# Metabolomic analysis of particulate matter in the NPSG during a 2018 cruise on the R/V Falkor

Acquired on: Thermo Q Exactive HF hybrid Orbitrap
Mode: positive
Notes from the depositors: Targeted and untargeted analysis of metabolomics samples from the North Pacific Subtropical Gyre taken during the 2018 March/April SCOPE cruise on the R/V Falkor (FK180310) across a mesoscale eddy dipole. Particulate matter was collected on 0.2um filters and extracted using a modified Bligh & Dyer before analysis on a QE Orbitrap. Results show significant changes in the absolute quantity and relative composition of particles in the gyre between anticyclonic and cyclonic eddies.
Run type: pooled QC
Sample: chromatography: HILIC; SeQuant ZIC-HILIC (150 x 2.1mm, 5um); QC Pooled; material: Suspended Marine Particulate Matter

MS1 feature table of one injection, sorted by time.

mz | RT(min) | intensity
309.041 | 18.76 | 1.4e5
158.027 | 18.76 | 3.2e4
101.985 | 18.79 | 8.5e4
98.995 | 18.80 | 8.1e4
212.939 | 18.80 | 5.0e4
273.133 | 18.80 | 4.1e4
90.056 | 18.80 | 3.6e4
177.091 | 18.82 | 3.5e4
179.143 | 18.82 | 3.5e4
224.037 | 18.82 | 3.3e4
367.094 | 18.83 | 1.4e5
143.011 | 18.83 | 1.3e5
185.154 | 18.83 | 3.5e4
277.199 | 18.85 | 3.5e4
272.150 | 18.85 | 3.3e4
238.988 | 18.86 | 1.0e5
130.933 | 18.86 | 6.1e4
102.067 | 18.86 | 3.9e4
156.983 | 18.88 | 7.1e4
112.084 | 18.88 | 4.3e4
278.212 | 18.89 | 4.6e4
341.196 | 18.89 | 4.0e4
334.223 | 18.89 | 3.9e4
192.102 | 18.89 | 3.5e4
167.062 | 18.89 | 3.4e4
232.118 | 18.89 | 3.3e4
95.546 | 18.91 | 3.9e4
173.117 | 18.91 | 3.3e4
352.197 | 18.92 | 3.6e4
280.176 | 18.92 | 3.6e4
231.123 | 18.92 | 3.3e4
98.069 | 18.94 | 3.5e4
140.015 | 18.99 | 3.2e4
139.087 | 19.03 | 3.4e4
159.016 | 19.05 | 5.2e4
159.062 | 19.06 | 3.3e4
106.038 | 19.06 | 3.3e4
239.985 | 19.11 | 9.9e4
168.102 | 19.11 | 4.3e4
120.033 | 19.11 | 3.7e4
84.012 | 19.12 | 2.0e5
209.154 | 19.12 | 3.9e4
414.981 | 19.12 | 3.6e4
307.957 | 19.14 | 3.3e4
141.139 | 19.15 | 3.5e4
311.185 | 19.20 | 4.0e4
316.212 | 19.20 | 3.9e4
360.202 | 19.20 | 3.6e4
418.244 | 19.20 | 3.4e4
242.020 | 19.20 | 3.3e4
346.950 | 19.20 | 3.2e4
237.987 | 19.21 | 2.2e5
160.097 | 19.21 | 3.5e4
153.127 | 19.21 | 3.2e4
114.956 | 19.23 | 4.1e4
266.160 | 19.23 | 3.4e4
157.029 | 19.24 | 1.8e5
316.176 | 19.24 | 3.4e4
406.244 | 19.26 | 3.5e4
143.030 | 19.29 | 8.7e4
90.526 | 19.29 | 3.2e4
121.065 | 19.31 | 5.0e4
140.997 | 19.32 | 6.6e4
125.020 | 19.32 | 5.2e4
320.171 | 19.32 | 3.9e4
394.244 | 19.34 | 3.3e4
192.139 | 19.34 | 3.3e4
176.026 | 19.35 | 3.9e4
374.218 | 19.37 | 3.4e4
182.024 | 19.40 | 2.0e5
352.981 | 19.41 | 3.4e4
137.060 | 19.41 | 3.3e4
95.050 | 19.46 | 6.6e4
184.057 | 19.47 | 5.9e4
224.037 | 19.47 | 4.6e4
141.139 | 19.47 | 3.3e4
85.065 | 19.49 | 4.3e4
168.044 | 19.50 | 1.5e5
169.046 | 19.50 | 6.8e4
98.069 | 19.50 | 3.4e4
173.117 | 19.50 | 3.3e4
198.149 | 19.53 | 3.8e4
168.102 | 19.57 | 4.0e4
111.067 | 19.58 | 3.3e4
153.102 | 19.58 | 3.3e4
152.039 | 19.60 | 4.0e4
311.967 | 19.60 | 3.4e4
95.049 | 19.61 | 6.5e4
126.103 | 19.61 | 3.6e4
222.149 | 19.63 | 3.3e4
307.957 | 19.63 | 3.2e4
177.091 | 19.63 | 3.2e4
163.133 | 19.64 | 4.3e4
102.022 | 19.66 | 1.8e5
143.070 | 19.66 | 4.1e4
165.128 | 19.66 | 3.5e4
196.974 | 19.67 | 3.3e4
143.040 | 19.70 | 5.0e4
222.024 | 19.72 | 4.7e4
289.959 | 19.72 | 4.0e4
140.016 | 19.73 | 3.4e4
60.058 | 19.73 | 3.3e4
154.123 | 19.76 | 3.8e4
95.050 | 19.79 | 6.4e4
277.199 | 19.79 | 3.9e4
241.155 | 19.79 | 3.6e4
147.117 | 19.81 | 3.4e4
176.026 | 19.81 | 3.2e4
238.951 | 19.82 | 4.1e4
95.049 | 19.86 | 5.6e4
196.133 | 19.89 | 3.3e4
95.049 | 19.96 | 6.4e4
90.526 | 19.96 | 3.6e4
136.087 | 19.96 | 3.4e4
127.112 | 19.98 | 3.4e4
302.925 | 19.99 | 8.2e4
104.908 | 19.99 | 4.6e4
140.017 | 19.99 | 3.9e4
142.002 | 19.99 | 3.7e4
242.139 | 19.99 | 3.5e4
303.926 | 19.99 | 3.3e4
303.959 | 20.01 | 6.4e4
239.164 | 20.01 | 4.4e4
237.954 | 20.01 | 3.7e4
352.197 | 20.01 | 3.7e4
267.977 | 20.02 | 7.5e4
244.191 | 20.02 | 4.0e4
278.212 | 20.02 | 3.8e4
224.128 | 20.02 | 3.6e4
104.082 | 20.02 | 3.4e4
167.013 | 20.05 | 1.9e5
140.017 | 20.07 | 4.6e4
154.005 | 20.07 | 3.4e4
165.012 | 20.08 | 4.1e4
165.128 | 20.08 | 3.6e4
143.154 | 20.10 | 3.9e4
168.946 | 20.10 | 3.8e4
210.113 | 20.10 | 3.5e4
239.965 | 20.13 | 7.9e4
153.074 | 20.13 | 3.8e4
223.097 | 20.13 | 3.8e4
236.953 | 20.15 | 9.8e4
186.961 | 20.15 | 3.8e4
112.062 | 20.15 | 3.7e4
147.117 | 20.15 | 3.5e4
278.212 | 20.15 | 3.5e4
184.181 | 20.15 | 3.4e4
101.026 | 20.16 | 1.6e5
152.047 | 20.16 | 7.0e4
140.017 | 20.16 | 4.4e4
345.916 | 20.16 | 4.4e4
101.028 | 20.16 | 4.1e4
95.050 | 20.18 | 6.5e4
241.107 | 20.18 | 4.0e4
316.212 | 20.18 | 3.5e4
159.062 | 20.18 | 3.3e4
60.058 | 20.18 | 3.3e4
143.107 | 20.19 | 3.7e4
290.196 | 20.21 | 4.4e4
320.171 | 20.21 | 3.7e4
160.013 | 20.22 | 5.9e4
178.123 | 20.22 | 3.9e4
277.200 | 20.22 | 3.5e4
102.067 | 20.27 | 4.3e4
306.155 | 20.27 | 3.7e4
212.939 | 20.27 | 3.5e4
143.070 | 20.27 | 3.3e4
192.138 | 20.28 | 3.8e4
138.969 | 20.28 | 3.3e4
241.155 | 20.30 | 3.9e4
121.065 | 20.30 | 3.6e4
153.033 | 20.31 | 1.4e5
128.020 | 20.31 | 4.9e4
332.207 | 20.31 | 4.5e4
183.078 | 20.31 | 3.4e4
223.021 | 20.33 | 5.7e4
199.133 | 20.33 | 3.7e4
187.144 | 20.33 | 3.4e4
242.139 | 20.33 | 3.3e4
152.039 | 20.34 | 4.5e4
141.139 | 20.34 | 3.8e4
142.048 | 20.34 | 3.6e4
104.082 | 20.34 | 3.5e4
208.040 | 20.36 | 3.4e4
243.207 | 20.36 | 3.4e4
173.081 | 20.36 | 3.3e4
98.069 | 20.36 | 3.3e4
90.056 | 20.37 | 3.4e4
94.547 | 20.44 | 2.4e5
137.981 | 20.44 | 3.4e4
118.035 | 20.45 | 2.0e5
98.097 | 20.47 | 4.4e4
152.128 | 20.48 | 3.3e4
154.123 | 20.50 | 3.5e4
306.155 | 20.51 | 3.6e4
90.526 | 20.53 | 4.8e4
95.546 | 20.53 | 3.8e4
223.987 | 20.56 | 1.1e5
179.997 | 20.56 | 7.4e4
154.948 | 20.56 | 6.8e4
368.897 | 20.56 | 6.1e4
221.024 | 20.57 | 1.5e5
239.164 | 20.57 | 3.3e4
195.975 | 20.59 | 2.0e5
172.097 | 20.59 | 3.6e4
241.155 | 20.59 | 3.5e4
225.984 | 20.60 | 3.6e4
95.049 | 20.62 | 5.7e4
198.149 | 20.62 | 3.3e4
164.034 | 20.63 | 9.9e4
115.123 | 20.63 | 7.5e4
237.001 | 20.63 | 6.1e4
261.946 | 20.65 | 1.3e5
222.953 | 20.65 | 9.9e4
178.963 | 20.65 | 7.9e4
289.958 | 20.65 | 6.3e4
245.969 | 20.65 | 6.1e4
236.897 | 20.65 | 4.8e4
274.274 | 20.66 | 3.8e4
241.106 | 20.66 | 3.3e4
220.920 | 20.68 | 1.5e5
78.956 | 20.68 | 6.5e4
218.955 | 20.69 | 1.7e5
150.001 | 20.69 | 9.6e4
246.134 | 20.69 | 3.5e4
260.912 | 20.71 | 1.8e5
165.012 | 20.71 | 1.5e5
326.884 | 20.72 | 1.3e5
80.980 | 20.72 | 1.2e5
165.031 | 20.72 | 1.1e5
123.010 | 20.72 | 9.4e4
98.991 | 20.72 | 9.2e4
614.794 | 20.72 | 8.2e4
436.846 | 20.72 | 5.8e4
297.131 | 20.72 | 5.5e4
283.153 | 20.72 | 4.7e4
310.906 | 20.74 | 1.1e5
285.961 | 20.74 | 6.7e4
132.965 | 20.74 | 4.1e4
288.924 | 20.75 | 8.6e4
93.022 | 20.75 | 5.8e4
129.061 | 20.75 | 5.8e4
206.915 | 20.75 | 5.8e4
366.877 | 20.77 | 6.4e4
138.983 | 20.77 | 5.8e4
327.918 | 20.77 | 4.5e4
352.896 | 20.78 | 9.2e4
136.087 | 20.78 | 4.6e4
369.189 | 20.78 | 4.5e4
187.978 | 20.80 | 1.4e5
179.011 | 20.80 | 9.5e4
300.905 | 20.80 | 8.7e4
335.978 | 20.80 | 5.7e4
253.917 | 20.81 | 2.2e5
254.914 | 20.81 | 2.0e5
376.878 | 20.81 | 1.3e5
392.856 | 20.81 | 1.2e5
163.996 | 20.81 | 1.2e5
458.827 | 20.81 | 1.0e5
283.115 | 20.81 | 8.9e4
163.000 | 20.81 | 8.0e4
95.050 | 20.81 | 6.1e4
61.049 | 20.83 | 1.8e5
482.843 | 20.83 | 1.7e5
174.947 | 20.83 | 1.4e5
163.978 | 20.83 | 1.1e5
285.131 | 20.83 | 7.5e4
497.831 | 20.83 | 6.8e4
550.811 | 20.83 | 6.5e4
385.183 | 20.83 | 6.3e4
230.917 | 20.83 | 6.2e4
152.082 | 20.83 | 5.9e4
313.163 | 20.83 | 5.6e4
60.058 | 20.83 | 4.7e4
130.967 | 20.84 | 1.0e5
84.056 | 20.84 | 9.9e4
267.121 | 20.84 | 9.8e4
564.792 | 20.84 | 5.3e4
312.883 | 20.86 | 8.9e4
418.869 | 20.86 | 7.8e4
253.963 | 20.86 | 7.6e4
190.924 | 20.86 | 7.5e4
615.798 | 20.86 | 6.9e4
121.967 | 20.86 | 6.6e4
484.840 | 20.87 | 7.2e4
186.912 | 20.87 | 6.8e4
588.807 | 20.89 | 8.6e4
149.117 | 20.89 | 6.8e4
313.996 | 20.90 | 1.1e5
386.875 | 20.90 | 7.6e4
96.045 | 20.90 | 6.7e4
352.876 | 20.92 | 2.5e5
294.952 | 20.92 | 1.9e5
140.017 | 20.92 | 1.5e5
140.082 | 20.92 | 8.3e4
225.207 | 20.92 | 6.4e4
227.971 | 20.93 | 2.2e5
311.147 | 20.93 | 8.9e4
112.087 | 20.93 | 8.6e4
418.847 | 20.95 | 1.9e5
229.950 | 20.95 | 1.7e5
739.311 | 20.95 | 1.1e5
654.779 | 20.95 | 9.4e4
243.948 | 20.95 | 9.4e4
616.796 | 20.95 | 8.5e4
710.814 | 20.95 | 8.2e4
269.136 | 20.96 | 1.0e5
564.830 | 20.96 | 1.0e5
255.121 | 20.96 | 8.8e4
118.123 | 20.96 | 8.2e4
333.902 | 20.98 | 1.7e5
148.967 | 20.98 | 1.3e5
329.157 | 20.98 | 1.0e5
80.948 | 20.98 | 1.0e5
283.115 | 20.99 | 1.1e5
336.898 | 20.99 | 9.2e4
418.869 | 20.99 | 6.0e4
594.804 | 21.01 | 7.9e4
251.126 | 21.01 | 7.3e4
125.082 | 21.04 | 1.4e5
248.931 | 21.04 | 1.2e5
226.905 | 21.04 | 1.1e5
152.948 | 21.04 | 9.5e4
177.977 | 21.04 | 9.4e4
100.113 | 21.04 | 8.1e4
454.843 | 21.05 | 2.1e5
700.763 | 21.05 | 1.2e5
708.311 | 21.07 | 1.2e5
593.807 | 21.07 | 1.1e5
196.941 | 21.07 | 1.0e5
295.152 | 21.07 | 9.9e4
526.834 | 21.08 | 2.3e5
524.813 | 21.08 | 1.7e5
237.110 | 21.08 | 1.4e5
740.817 | 21.08 | 1.0e5
73.077 | 21.08 | 9.7e4
586.786 | 21.10 | 1.7e5
189.957 | 21.10 | 1.3e5
228.941 | 21.10 | 1.3e5
396.866 | 21.10 | 1.1e5
697.822 | 21.10 | 1.1e5
689.772 | 21.11 | 1.2e5
102.128 | 21.11 | 9.0e4
334.899 | 21.13 | 1.8e5
128.876 | 21.13 | 1.4e5
480.848 | 21.13 | 1.0e5
571.810 | 21.14 | 2.4e5
227.417 | 21.14 | 1.6e5
706.842 | 21.14 | 1.5e5
870.703 | 21.14 | 1.2e5
398.841 | 21.14 | 1.2e5
294.913 | 21.14 | 1.2e5
271.115 | 21.14 | 9.8e4
140.017 | 21.14 | 9.0e4
444.906 | 21.14 | 8.5e4
438.865 | 21.16 | 2.4e5
292.876 | 21.16 | 2.2e5
426.851 | 21.16 | 1.7e5
604.317 | 21.16 | 1.1e5
269.136 | 21.16 | 9.2e4
591.358 | 21.17 | 1.5e5
348.878 | 21.17 | 1.3e5
234.077 | 21.17 | 1.1e5
183.102 | 21.17 | 9.8e4
647.779 | 21.17 | 9.7e4
637.782 | 21.19 | 2.3e5
532.835 | 21.19 | 1.1e5
865.785 | 21.19 | 9.9e4
444.855 | 21.20 | 1.6e5
315.907 | 21.20 | 1.3e5
865.287 | 21.22 | 2.0e5
84.964 | 21.22 | 1.2e5
267.121 | 21.22 | 1.0e5
819.786 | 21.22 | 8.9e4
834.285 | 21.23 | 1.6e5
360.896 | 21.23 | 1.3e5
196.941 | 21.23 | 8.6e4
125.071 | 21.23 | 7.3e4
88.113 | 21.25 | 9.7e4
657.301 | 21.26 | 1.1e5
113.071 | 21.26 | 1.0e5
186.957 | 21.28 | 2.2e5
655.331 | 21.28 | 1.7e5
168.066 | 21.28 | 9.6e4
227.416 | 21.29 | 2.2e5
652.758 | 21.29 | 1.8e5
638.778 | 21.29 | 1.8e5
783.777 | 21.29 | 1.4e5
624.330 | 21.29 | 1.3e5
93.022 | 21.29 | 1.0e5
111.040 | 21.31 | 2.2e5
782.738 | 21.31 | 1.8e5
803.284 | 21.31 | 1.5e5
580.368 | 21.31 | 8.2e4
697.322 | 21.32 | 2.3e5
103.051 | 21.32 | 2.0e5
209.942 | 21.32 | 1.3e5
624.831 | 21.34 | 1.5e5
750.304 | 21.35 | 2.1e5
773.755 | 21.35 | 1.4e5
